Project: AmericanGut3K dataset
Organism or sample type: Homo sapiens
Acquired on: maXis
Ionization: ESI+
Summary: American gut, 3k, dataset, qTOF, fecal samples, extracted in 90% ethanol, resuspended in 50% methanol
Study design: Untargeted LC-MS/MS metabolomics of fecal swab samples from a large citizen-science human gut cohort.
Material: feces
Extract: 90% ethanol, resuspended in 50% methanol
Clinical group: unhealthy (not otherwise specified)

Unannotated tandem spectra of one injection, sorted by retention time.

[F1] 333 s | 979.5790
++ [10 to 50%]	979.5810; 335.1667; 566.3510; 691.4167; 565.3295; 315.1792; 729.4028
+++ [over 50%]	564.3355; 689.4183; 690.4170

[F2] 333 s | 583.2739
+ [up to 10%]	558.0134; 201.1633; 461.2571
++ [10 to 50%]	521.2734; 523.2590; 463.2280; 546.3687; 403.2050
+++ [over 50%]	583.2784; 581.2916

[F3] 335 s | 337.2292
+ [up to 10%]	102.0700; 277.1864; 87.0423; 185.0321; 239.1820; 290.0520; 125.0211; 207.0596
++ [10 to 50%]	335.2182
+++ [over 50%]	337.2331

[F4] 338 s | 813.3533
++ [10 to 50%]	811.3690; 751.3699; 252.1854; 633.2764; 311.1948; 753.3389; 693.3043; 183.1165; 157.0996
+++ [over 50%]	813.3552

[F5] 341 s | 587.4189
+ [up to 10%]	133.0845; 570.3878; 584.2723; 89.0584; 177.1122
++ [10 to 50%]	569.3895; 587.4199; 200.1715
+++ [over 50%]	199.1680

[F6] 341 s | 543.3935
+ [up to 10%]	543.3939; 526.3682; 133.0850; 89.0596
++ [10 to 50%]	525.3640; 200.1719
+++ [over 50%]	199.1683

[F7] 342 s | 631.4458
+ [up to 10%]	89.0600; 614.4214; 133.0843
++ [10 to 50%]	631.4454; 200.1715; 613.4154
+++ [over 50%]	199.1683

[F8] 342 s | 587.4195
+ [up to 10%]	570.3935; 89.0591
++ [10 to 50%]	569.3896; 200.1713; 587.4187
+++ [over 50%]	199.1683

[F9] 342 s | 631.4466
+ [up to 10%]	133.0854; 89.0584; 200.1721; 614.4169
++ [10 to 50%]	631.4479; 613.4161
+++ [over 50%]	199.1683

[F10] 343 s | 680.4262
+ [up to 10%]	200.1695; 678.3975; 507.2750; 678.4319; 623.3022; 678.0953; 141.0724; 563.3049
++ [10 to 50%]	621.2865
+++ [over 50%]	680.4279

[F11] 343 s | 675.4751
+ [up to 10%]	657.4415; 133.0816; 89.0580; 658.4455; 201.1707; 177.1133; 672.3170
++ [10 to 50%]	675.4687; 200.1732
+++ [over 50%]	199.1679

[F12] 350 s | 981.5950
++ [10 to 50%]	692.4337; 566.3517; 548.3391; 549.3453; 691.3707; 180.1000; 343.1614; 693.4329; 591.3152
+++ [over 50%]	691.4335

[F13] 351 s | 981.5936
+ [up to 10%]	568.3623
++ [10 to 50%]	692.4315; 566.3477; 548.3370; 549.3449; 567.3526; 343.1641; 981.6082; 693.4446
+++ [over 50%]	691.4286

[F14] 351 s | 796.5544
+ [up to 10%]	437.2601; 677.3543; 707.8907; 793.4813; 737.3758; 261.1890; 624.3087; 151.0350; 462.0959
+++ [over 50%]	796.5447

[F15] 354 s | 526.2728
++ [10 to 50%]	523.2911; 345.1986; 203.1787; 466.2465; 346.2103; 147.1151; 406.2295
+++ [over 50%]	526.2726; 465.2459; 405.2246

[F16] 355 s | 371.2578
+ [up to 10%]	235.1663; 211.1455; 149.0936; 119.0857; 325.2433; 199.1511; 175.1138; 335.2500; 369.2970
+++ [over 50%]	371.2574

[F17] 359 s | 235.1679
+ [up to 10%]	179.1050; 101.0706; 81.0370; 162.9202; 86.0969
++ [10 to 50%]	135.1005
+++ [over 50%]	235.1671

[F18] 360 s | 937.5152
+ [up to 10%]	458.3646
++ [10 to 50%]	109.0285; 271.0801; 332.1071; 127.0391; 439.3687; 934.4628; 504.3401
+++ [over 50%]	331.1000; 169.0475

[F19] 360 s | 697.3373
++ [10 to 50%]	637.3250; 694.3500; 638.3292; 515.2952; 635.3341; 577.3002; 575.3210; 693.4481
+++ [over 50%]	697.3457; 695.3565

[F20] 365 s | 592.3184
+ [up to 10%]	273.1598; 467.2383; 592.3193; 304.1712
++ [10 to 50%]	180.1009; 303.1692; 299.1373; 302.1566; 466.2366
+++ [over 50%]	301.1535

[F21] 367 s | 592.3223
+ [up to 10%]	592.3210; 273.1564; 299.1375; 124.0756; 304.1662
++ [10 to 50%]	180.1007; 303.1682; 302.1560; 466.2340
+++ [over 50%]	301.1544

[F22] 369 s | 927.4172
+ [up to 10%]	925.5526; 807.3842; 923.5834; 923.4827; 305.2245; 591.3110
++ [10 to 50%]	925.4352; 301.1547; 867.4020
+++ [over 50%]	927.4203

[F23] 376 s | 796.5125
+ [up to 10%]	793.4772; 793.9797; 794.4795; 595.3336; 792.5557; 227.2001; 133.0831; 229.2058; 89.0584
+++ [over 50%]	796.5121

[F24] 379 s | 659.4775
+ [up to 10%]	133.0844; 89.0587; 642.4506
++ [10 to 50%]	659.4775; 228.2030; 641.4478
+++ [over 50%]	227.1994

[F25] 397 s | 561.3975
+ [up to 10%]	558.3435; 87.0459; 177.1072; 163.1455; 225.8757; 149.0951; 559.0247; 559.3456; 319.2496
+++ [over 50%]	561.3945

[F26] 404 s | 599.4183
+ [up to 10%]	89.0595; 177.1131; 133.0876
++ [10 to 50%]	599.4205; 228.2034
+++ [over 50%]	227.2000

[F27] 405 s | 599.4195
+ [up to 10%]	133.0841; 205.1072; 597.3831; 553.3936; 255.2275; 596.3497
++ [10 to 50%]	599.4203; 228.2022
+++ [over 50%]	227.1991

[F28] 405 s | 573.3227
+ [up to 10%]	133.0867; 570.4564; 391.2912; 319.1365; 237.1622; 570.3716
++ [10 to 50%]	501.3040; 499.3202; 371.2188
+++ [over 50%]	573.3221

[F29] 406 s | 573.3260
+ [up to 10%]	499.3361; 557.3503; 474.3167; 543.3753; 259.2365
++ [10 to 50%]	570.4531; 255.2274; 89.0606; 319.2617
+++ [over 50%]	573.3232

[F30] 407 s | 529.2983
+ [up to 10%]	457.2751; 510.4034; 527.3536; 177.1135; 483.2869; 509.3972
++ [10 to 50%]	255.2312; 89.0587; 526.3511
+++ [over 50%]	529.2986

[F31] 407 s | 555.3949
+ [up to 10%]	553.3349; 255.2289; 509.3676; 89.0586; 166.0920; 229.2074; 371.2247
++ [10 to 50%]	555.3902; 228.2032
+++ [over 50%]	227.1996

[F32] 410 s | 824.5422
+ [up to 10%]	256.2356; 595.3298; 820.5942; 255.2266; 257.2305
+++ [over 50%]	824.5445

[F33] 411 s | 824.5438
+ [up to 10%]	595.3314; 255.2309; 820.5861; 256.2341; 821.5942
+++ [over 50%]	824.5435

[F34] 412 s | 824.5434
+ [up to 10%]	255.2285; 821.6033; 595.3342; 256.2318; 820.5887
+++ [over 50%]	824.5451

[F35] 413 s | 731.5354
+ [up to 10%]	133.0851; 89.0586; 714.5062
++ [10 to 50%]	731.5362; 256.2339; 713.5068
+++ [over 50%]	255.2311

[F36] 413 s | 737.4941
++ [10 to 50%]	737.4937
+++ [over 50%]	735.4875

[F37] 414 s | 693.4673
++ [10 to 50%]	693.4662
+++ [over 50%]	691.4614

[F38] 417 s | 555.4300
+ [up to 10%]	555.4297; 538.4038; 133.0854
++ [10 to 50%]	537.3996; 256.2344
+++ [over 50%]	255.2310

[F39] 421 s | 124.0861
+ [up to 10%]	84.0418
+++ [over 50%]	124.0858

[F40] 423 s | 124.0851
+ [up to 10%]	83.0579
+++ [over 50%]	124.0861

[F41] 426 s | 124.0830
+ [up to 10%]	124.0274; 123.0566
++ [10 to 50%]	123.0924
+++ [over 50%]	124.0850

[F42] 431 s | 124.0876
+ [up to 10%]	93.8803
+++ [over 50%]	124.0864

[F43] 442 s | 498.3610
+ [up to 10%]	133.0863; 492.3289; 199.1640; 495.3627; 97.1007
++ [10 to 50%]	284.2584; 239.2319; 496.3148; 123.1158
+++ [over 50%]	283.2622

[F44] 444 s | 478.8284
++ [10 to 50%]	353.2432; 449.3949; 285.2673; 284.2638; 255.2366; 240.2490; 169.0554; 235.1593; 255.2112
+++ [over 50%]	283.2667

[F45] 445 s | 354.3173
+ [up to 10%]	165.1618
++ [10 to 50%]	313.2912; 95.0170; 148.0819; 295.2829; 100.0231; 99.0637; 87.0272
+++ [over 50%]	331.2989; 354.3210

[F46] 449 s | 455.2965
+ [up to 10%]	139.1075; 98.9796; 178.1141; 192.1772; 198.0497; 199.1111
++ [10 to 50%]	256.2308; 395.7370; 155.0700
+++ [over 50%]	455.2962

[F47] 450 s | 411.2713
+ [up to 10%]	299.1395; 80.9477; 391.2107; 98.9884; 119.0873; 308.7043; 389.2931; 123.1141
++ [10 to 50%]	409.3247
+++ [over 50%]	411.2706

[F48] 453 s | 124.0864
++ [10 to 50%]	123.0907
+++ [over 50%]	124.0854

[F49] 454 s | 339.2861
+ [up to 10%]	263.2299; 177.1672; 277.2842; 302.1443; 337.1558; 129.0892
++ [10 to 50%]	337.3032; 268.3046; 143.1031
+++ [over 50%]	339.2829

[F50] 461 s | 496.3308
+ [up to 10%]	188.1053; 177.0976; 155.1001; 418.3549; 179.1303; 133.0849; 229.1953; 457.3356; 485.3444
+++ [over 50%]	496.3300

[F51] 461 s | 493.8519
++ [10 to 50%]	276.1589; 373.2150; 134.0320; 344.2562; 176.1342; 245.1518
+++ [over 50%]	177.1103; 485.3377; 283.2649; 427.7757

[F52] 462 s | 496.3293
+ [up to 10%]	174.1019; 494.3156; 81.0739; 283.2778; 145.0500; 373.2455
++ [10 to 50%]	144.0760; 221.1384; 133.0827
+++ [over 50%]	496.3337

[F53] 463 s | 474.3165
+ [up to 10%]	133.0820; 460.3637; 430.0278
++ [10 to 50%]	474.3195; 471.3355; 80.0564; 120.9689; 155.0965; 198.0636
+++ [over 50%]	309.2776

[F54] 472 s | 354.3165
+ [up to 10%]	97.0116; 98.9838; 107.0516; 135.0809
++ [10 to 50%]	313.2942; 131.0865; 354.3166; 332.3034; 75.0246
+++ [over 50%]	331.3029

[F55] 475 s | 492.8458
++ [10 to 50%]	131.0698; 312.2942; 208.7545; 487.4100; 177.1078; 163.1528; 328.2253
+++ [over 50%]	311.2978; 133.0859; 89.0566

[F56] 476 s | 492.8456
++ [10 to 50%]	239.1589; 117.0778; 252.9924; 83.0466; 443.3561; 312.2963; 108.0861; 473.3604; 484.3335
+++ [over 50%]	311.2934

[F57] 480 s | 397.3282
+ [up to 10%]	121.0610; 278.9929; 371.7948; 295.9809; 302.0955; 395.2132
++ [10 to 50%]	395.3430
+++ [over 50%]	397.3292

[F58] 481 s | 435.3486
+ [up to 10%]	166.0836; 283.2544; 280.9997; 213.0089; 433.3418; 178.9860; 124.0734
++ [10 to 50%]	116.9962; 99.0966
+++ [over 50%]	98.9826

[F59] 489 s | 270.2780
+ [up to 10%]	245.9315
+++ [over 50%]	270.2775

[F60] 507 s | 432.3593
++ [10 to 50%]	164.0813; 98.9825; 192.1116; 189.0897; 151.0755; 95.0840; 415.3544; 267.1680
+++ [over 50%]	432.3608; 191.1045
